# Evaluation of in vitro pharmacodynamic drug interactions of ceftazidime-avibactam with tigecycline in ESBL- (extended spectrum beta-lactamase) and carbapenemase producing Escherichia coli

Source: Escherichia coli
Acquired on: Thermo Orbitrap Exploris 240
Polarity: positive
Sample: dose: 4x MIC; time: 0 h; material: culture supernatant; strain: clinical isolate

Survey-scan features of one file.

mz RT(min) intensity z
400.8270 8.36 2.6e6 -
468.8144 8.36 1.8e6 -
470.8114 8.36 1.7e6 -
460.7827 8.36 1.3e6 -
528.7699 8.36 1.2e6 -
458.7856 8.36 1.1e6 -
334.8367 8.36 1.1e6 -
283.1261 8.36 1.1e6 1
445.2505 8.36 1.0e6 -
526.7728 8.36 9.5e5 -
596.7570 8.36 9.4e5 -
423.2686 8.36 8.9e5 1
586.7283 8.36 7.7e5 -
479.2349 8.36 7.7e5 -
594.7599 8.36 7.4e5 -
385.0487 8.36 7.2e5 -
404.8211 8.36 7.1e5 -
462.7795 8.36 6.2e5 -
206.8937 8.37 3.0e6 -
208.8908 8.37 2.0e6 -
392.7954 8.37 1.9e6 -
390.7983 8.37 1.4e6 -
518.7411 8.37 1.2e6 -
324.8079 8.37 1.1e6 -
450.7539 8.37 1.1e6 -
394.7924 8.37 1.0e6 -
332.8396 8.37 9.9e5 -
322.8108 8.37 8.8e5 -
382.7665 8.37 8.6e5 -
508.7123 8.37 7.9e5 -
452.7509 8.37 6.7e5 -
520.7382 8.37 6.4e5 -
654.7155 8.37 6.4e5 -
448.7569 8.37 6.3e5 -
326.8049 8.37 6.1e5 -
252.1316 8.37 6.0e5 -
576.6994 8.37 6.0e5 -
314.7791 8.39 1.3e6 -
430.6963 8.39 1.2e6 -
432.6933 8.39 1.2e6 -
198.8620 8.39 1.0e6 -
256.8205 8.39 1.0e6 -
440.7251 8.39 9.4e5 -
196.8649 8.39 9.3e5 -
316.7761 8.39 9.0e5 -
254.8235 8.39 7.6e5 -
312.7820 8.39 7.3e5 -
442.7221 8.39 7.0e5 -
490.6519 8.39 6.9e5 -
380.7695 8.39 6.2e5 -
434.6904 8.39 6.1e5 -
118.0861 8.40 4.6e6 -
230.1497 8.42 3.6e6 1
164.9203 8.45 1.7e6 -
435.2711 8.45 9.0e5 1
242.1498 8.45 8.8e5 1
118.0861 8.48 5.9e6 -
166.0861 8.48 5.0e6 -
263.0977 8.48 3.3e6 1
313.1245 8.48 1.4e6 1
331.0850 8.48 1.0e6 -
291.0925 8.48 9.0e5 1
352.1536 8.48 6.2e5 -
261.0457 8.50 7.8e5 -
379.1951 8.51 1.8e6 1
242.9851 8.51 1.2e6 1
142.9384 8.51 9.5e5 -
320.1190 8.51 8.3e5 1
401.1769 8.51 6.9e5 1
310.9725 8.51 6.1e5 -
86.0963 8.53 6.0e6 -
132.9871 8.53 1.0e6 -
219.0715 8.53 9.3e5 -
118.0861 8.54 6.8e6 -
72.0807 8.54 4.5e6 -
120.0654 8.54 1.2e6 -
173.1284 8.54 9.4e5 -
276.1552 8.56 3.3e6 1
221.0032 8.56 1.7e6 1
403.1757 8.56 1.4e6 1
305.1082 8.56 9.7e5 -
194.1022 8.56 9.7e5 -
400.2078 8.56 9.4e5 1
298.1371 8.57 3.1e6 1
351.1661 8.57 8.2e5 -
287.1034 8.57 7.1e5 -
373.1481 8.57 6.9e5 -
489.2552 8.59 8.4e5 1
386.1920 8.59 6.4e5 1
442.2405 8.59 5.9e5 -
86.0963 8.60 7.6e6 -
289.0905 8.60 1.2e6 1
241.1158 8.60 1.1e6 -
175.1076 8.62 5.7e6 -
275.2075 8.62 2.0e6 -
268.1266 8.62 1.1e6 -
458.3334 8.62 1.1e6 1
317.1817 8.62 7.3e5 -
325.1479 8.62 7.1e5 -
227.6548 8.62 6.2e5 2
436.1799 8.62 5.9e5 1
295.1285 8.63 6.1e6 1
132.0654 8.63 1.6e6 -
120.0654 8.63 1.6e6 -
317.1105 8.63 1.3e6 1
133.0316 8.63 1.0e6 -
703.3374 8.63 6.0e5 1
150.0582 8.65 4.6e6 1
120.0806 8.65 1.8e6 -
228.1705 8.65 6.3e5 -
197.1284 8.65 6.0e5 -
118.0861 8.67 7.6e6 -
70.0650 8.67 6.9e6 -
445.2290 8.67 7.0e5 -
459.2557 8.68 8.3e5 1
167.0895 8.68 7.4e5 -
232.1735 8.68 6.2e5 -
401.2868 8.71 5.2e6 1
269.1681 8.71 1.4e6 -
559.2956 8.71 9.0e5 -
460.3125 8.73 1.0e6 1
237.0902 8.74 5.8e6 1
447.2447 8.74 6.7e5 -
270.1577 8.76 2.7e6 1
364.1612 8.76 2.1e6 1
110.0704 8.76 8.7e5 -
223.1551 8.76 6.9e5 -
391.2372 8.76 6.3e5 -
110.0689 8.76 6.2e5 -
90.0548 8.77 7.0e6 -
226.1548 8.77 8.2e5 -
72.0806 8.79 6.8e6 1
332.1813 8.79 2.2e6 1
276.1373 8.79 1.3e6 1
354.1633 8.79 1.1e6 1
268.1266 8.80 1.2e6 1
346.1969 8.80 9.8e5 1
241.1156 8.80 8.8e5 -
366.1632 8.82 2.3e6 1
201.1232 8.82 1.7e6 1
145.0970 8.82 7.4e5 -
282.1421 8.82 7.3e5 -
150.0582 8.84 4.5e6 -
260.1603 8.84 3.9e6 1
269.1106 8.84 2.2e6 1
415.1619 8.84 1.8e6 -
86.0599 8.84 1.1e6 -
91.0581 8.84 1.1e6 -
216.1341 8.84 8.8e5 -
431.2497 8.84 8.3e5 1
424.2075 8.84 7.3e5 -
129.1021 8.84 6.4e5 -
393.1801 8.85 4.1e6 -
197.0895 8.85 1.4e6 1
133.0316 8.85 9.1e5 -
233.1494 8.85 8.5e5 -
414.1980 8.87 6.2e6 1
285.1667 8.87 1.5e6 1
289.1867 8.87 1.0e6 1
245.1376 8.87 7.8e5 -
423.2709 8.87 7.6e5 -
192.0865 8.87 6.2e5 -
187.1076 8.88 4.3e6 -
410.1919 8.88 1.0e6 -
558.2874 8.88 6.7e5 -
253.1181 8.90 7.2e6 1
348.1761 8.90 1.6e6 -
182.0810 8.90 1.3e6 -
281.1129 8.90 1.2e6 1
203.1389 8.90 8.3e5 -
291.0973 8.90 7.9e5 -
227.1000 8.91 4.1e6 1
159.1127 8.91 2.1e6 -
339.1661 8.91 1.5e6 1
317.1816 8.91 1.0e6 1
304.2996 8.91 9.7e5 -
272.1603 8.91 9.4e5 -
426.2456 8.91 7.9e5 -
541.3450 8.91 7.2e5 -
370.1582 8.91 6.8e5 -
489.2550 8.93 4.2e6 1
251.1407 8.93 3.7e6 -
488.2862 8.93 3.6e6 1
559.3805 8.93 2.9e6 1
511.2370 8.93 2.2e6 1
337.1478 8.93 2.2e6 1
299.1000 8.93 7.8e5 -
394.1835 8.93 7.5e5 -
332.1812 8.94 1.8e6 -
354.1632 8.94 1.2e6 -
94.0619 8.94 8.3e5 -
384.1741 8.98 2.1e6 -
176.0916 8.98 1.5e6 -
465.2065 8.98 7.6e5 -
261.0900 8.99 1.1e6 -
69.0334 8.99 6.5e5 -
216.1420 8.99 6.2e5 -
519.2290 9.01 1.9e6 -
424.2074 9.01 1.8e6 -
123.0779 9.02 6.0e6 -
122.0861 9.02 3.0e6 -
228.4173 9.02 1.5e6 -
87.0439 9.02 1.2e6 -
104.0731 9.02 1.1e6 -
257.1858 9.02 7.3e5 -
86.0948 9.02 6.6e5 -
84.0806 9.02 5.9e5 -
381.2469 9.04 7.3e6 1
122.0995 9.04 6.0e6 -
521.2811 9.04 5.3e6 -
122.0875 9.04 2.2e6 -
122.0748 9.04 2.0e6 -
373.2806 9.04 1.8e6 -
443.2242 9.04 1.8e6 1
575.3026 9.04 1.7e6 -
393.2494 9.04 1.3e6 -
246.1447 9.04 1.2e6 -
148.0602 9.04 1.1e6 -
543.2631 9.04 1.1e6 -
305.1081 9.04 1.1e6 -
505.2321 9.04 1.0e6 -
250.1443 9.04 1.0e6 -
622.3284 9.04 9.1e5 -
539.2818 9.04 8.1e5 -
262.1412 9.04 7.1e5 -
362.1919 9.05 6.6e6 1
386.1920 9.05 2.4e6 1
334.1394 9.05 1.8e6 -
342.2020 9.05 8.7e5 -
367.1585 9.05 6.3e5 -
336.1915 9.07 1.6e6 -
228.4159 9.07 1.3e6 -
254.1213 9.07 9.7e5 -
442.2292 9.07 9.0e5 -
144.0630 9.07 6.1e5 -
344.1813 9.08 6.6e6 1
148.0967 9.08 6.0e5 -
421.2553 9.10 1.4e6 1
122.0452 9.10 1.1e6 -
531.2767 9.10 9.4e5 -
556.2720 9.10 7.6e5 -
712.3612 9.10 6.8e5 -
244.1290 9.11 2.1e6 -
473.2349 9.11 1.3e6 -
193.1314 9.11 1.2e6 -
84.0442 9.11 8.0e5 -
218.1151 9.11 7.5e5 -
70.0638 9.11 6.7e5 -
70.0650 9.13 4.9e6 -
414.1980 9.13 2.5e6 1
308.1238 9.13 1.7e6 1
124.0788 9.13 1.2e6 -
176.1028 9.13 7.2e5 -
596.3029 9.15 7.9e5 -
184.0715 9.15 7.6e5 -
148.0774 9.15 7.0e5 -
301.1503 9.16 2.1e6 -
283.1397 9.16 1.7e6 -
409.1715 9.16 7.1e5 -
424.2076 9.18 2.0e6 1
134.0810 9.18 1.9e6 -
217.1291 9.18 1.8e6 -
359.1922 9.18 1.2e6 -
283.1274 9.19 3.7e6 -
332.1813 9.19 2.1e6 1
368.2289 9.19 1.9e6 -
306.1657 9.19 1.2e6 1
201.1232 9.19 6.3e5 -
189.0869 9.19 5.9e5 -
72.0806 9.21 4.4e6 -
521.2811 9.21 3.0e6 1
148.0603 9.21 8.5e5 -
262.1412 9.21 7.1e5 -
86.0599 9.22 1.4e6 -
146.0810 9.22 9.4e5 -
159.0763 9.22 6.8e5 -
475.2394 9.24 3.1e6 1
237.0902 9.24 1.8e6 1
287.1033 9.24 1.1e6 -
283.1287 9.25 4.6e6 -
357.1766 9.25 3.5e6 1
322.1428 9.25 3.1e6 1
589.3660 9.25 3.0e6 1
318.1657 9.25 1.9e6 -
334.1395 9.25 1.9e6 1
349.1504 9.25 1.7e6 1
332.3309 9.25 1.5e6 -
122.0782 9.25 1.4e6 -
271.1512 9.25 7.3e5 -
345.1879 9.27 9.8e5 -
474.2554 9.27 7.0e5 -
455.2245 9.27 6.4e5 1
239.1025 9.29 2.6e6 1
487.2506 9.29 9.6e5 -
502.3342 9.30 4.1e6 1
403.1756 9.30 2.7e6 1
398.2395 9.30 7.1e5 -
123.0780 9.32 6.5e5 -
287.1170 9.32 6.2e5 -
386.1919 9.33 2.6e6 1
222.0759 9.33 8.1e5 -
332.1813 9.35 1.8e6 -
383.2034 9.35 1.0e6 1
325.1504 9.35 9.0e5 -
388.1510 9.36 2.7e6 1
199.1076 9.36 2.0e6 1
444.3177 9.36 1.7e6 1
183.1126 9.36 1.5e6 -
724.3729 9.36 9.9e5 1
269.1103 9.36 8.6e5 -
581.2956 9.36 7.8e5 1
182.0922 9.38 4.7e6 1
249.0980 9.41 1.4e6 1
482.2351 9.41 6.3e5 -
118.0861 9.42 7.1e6 -
303.1449 9.42 1.1e6 -
289.0904 9.42 8.5e5 -
75.0261 9.42 8.0e5 -
386.2031 9.44 1.5e6 1
188.0350 9.44 9.1e5 -
393.2493 9.46 3.6e6 1
102.0548 9.46 3.3e6 -
265.1293 9.46 2.6e6 1
467.2608 9.46 1.6e6 1
487.2030 9.46 1.0e6 1
287.1478 9.46 1.0e6 -
456.3176 9.46 8.1e5 -
538.2138 9.47 6.9e5 1
198.1235 9.47 6.8e5 -
476.2823 9.49 7.0e5 -
70.0650 9.50 7.3e6 1
279.1449 9.50 4.2e6 1
345.1766 9.50 2.6e6 1
304.1500 9.50 1.6e6 1
431.2134 9.50 1.6e6 -
86.0963 9.52 6.8e6 -
487.2394 9.52 6.7e5 -
90.0548 9.53 7.2e6 -
118.0861 9.53 6.9e6 -
72.0806 9.53 4.8e6 -
150.0582 9.53 4.5e6 1
440.2248 9.53 1.7e6 1
368.1925 9.53 1.5e6 1
183.1126 9.53 1.3e6 -
222.0759 9.53 8.3e5 -
261.0902 9.55 5.5e6 1
149.0265 9.55 1.4e6 -
301.0826 9.55 1.2e6 -
168.0489 9.55 1.1e6 -
74.0235 9.55 7.9e5 -
412.1823 9.55 6.5e5 1
373.2555 9.56 2.2e6 1
475.2394 9.56 1.8e6 -
642.3084 9.56 1.0e6 1
104.0705 9.58 7.0e6 -
118.0861 9.58 6.5e6 -
449.2140 9.58 2.9e6 1
487.2030 9.58 7.1e5 -
315.1772 9.58 6.1e5 -
244.1290 9.59 4.5e6 1
465.2010 9.59 3.7e6 1
558.2875 9.59 2.8e6 1
276.1552 9.59 6.0e5 -
674.2746 9.59 5.9e5 1
180.0865 9.61 2.1e6 -
189.1232 9.61 2.0e6 1
302.1820 9.61 1.7e6 1
362.1920 9.61 1.4e6 1
506.2968 9.61 1.1e6 1
495.2557 9.61 8.9e5 -
459.2447 9.61 8.6e5 1
721.3140 9.61 6.6e5 1
303.1297 9.61 6.6e5 -
652.2929 9.61 6.3e5 1
736.3612 9.62 2.7e6 1
543.2767 9.62 8.1e5 -
193.1314 9.64 1.8e6 2
253.0930 9.64 6.2e5 -
265.0851 9.65 1.4e6 1
488.2347 9.67 1.1e6 1
408.1797 9.67 6.0e5 -
239.1025 9.69 2.5e6 -
390.1869 9.69 9.0e5 1
289.1503 9.69 8.1e5 -
450.1868 9.69 6.4e5 -
123.0848 9.70 3.0e6 -
355.1973 9.70 2.2e6 1
416.2137 9.70 1.3e6 -
656.3238 9.70 8.8e5 1
529.2497 9.70 7.0e5 1
72.0806 9.72 6.6e6 -
501.3138 9.72 9.2e5 1
90.0548 9.73 5.0e6 -
318.1656 9.73 3.5e6 1
244.1654 9.73 1.8e6 1
259.1420 9.73 8.6e5 -
575.3026 9.73 8.1e5 -
342.1657 9.73 6.9e5 -
704.3923 9.73 6.0e5 1
340.1867 9.75 3.6e6 1
